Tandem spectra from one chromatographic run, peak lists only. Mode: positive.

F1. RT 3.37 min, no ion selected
abundant (>25%): 194.0000, 150.1000
less abundant (5-25%): 156.1000

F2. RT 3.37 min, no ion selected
abundant (>25%): 194.0000, 150.1000
less abundant (5-25%): 156.1000

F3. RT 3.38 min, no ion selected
abundant (>25%): 194.0000, 150.1000
less abundant (5-25%): 156.1000

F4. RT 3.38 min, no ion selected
abundant (>25%): 194.0000, 150.1000
less abundant (5-25%): 156.1000

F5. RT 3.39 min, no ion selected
abundant (>25%): 194.0000, 150.1000
low abundance (<5%): 208.0000

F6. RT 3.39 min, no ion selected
abundant (>25%): 194.0000, 150.1000
less abundant (5-25%): 208.0000

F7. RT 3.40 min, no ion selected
abundant (>25%): 194.0000, 150.1000

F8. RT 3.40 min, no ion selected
abundant (>25%): 194.0000, 150.1000
less abundant (5-25%): 156.1000

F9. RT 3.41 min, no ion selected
abundant (>25%): 194.0000, 150.1000
less abundant (5-25%): 156.1000

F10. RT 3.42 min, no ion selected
abundant (>25%): 194.0000, 150.1000
less abundant (5-25%): 156.1000

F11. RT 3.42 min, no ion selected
abundant (>25%): 194.0000, 150.1000
less abundant (5-25%): 156.1000
low abundance (<5%): 208.0000

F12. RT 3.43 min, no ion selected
abundant (>25%): 194.0000, 150.1000
less abundant (5-25%): 156.1000
low abundance (<5%): 208.0000

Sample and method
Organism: Mus musculus
Mass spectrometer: Waters Xevo-TQ-S
Study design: Mice were dosed with TCDD at six dose levels every 4 days for 28 days to test whether dose-dependent disruption of propionyl-CoA metabolism produces toxic intermediates contributing to hepatotoxicity. Polar liver metabolites were profiled across the dose series, with vehicle-treated mice as controls.
Preparation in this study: Frozen liver (~25 mg) extracted with methanol:water:chloroform with 13C/15N amino acid internal standards; polar phase dried, reconstituted in tributylamine/acetic acid; ion-pair reversed-phase UPLC (HSS T3) on Xevo TQ-S.
This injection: time: 28 days; treatment: vehicle control; material: Liver; method: ion-pair reversed phase LC-MS/MS, Xevo TQ-S; dose: 0.0 microgram per kilogram
Title: Prj171 Mm TCDD RDDR-28D Male
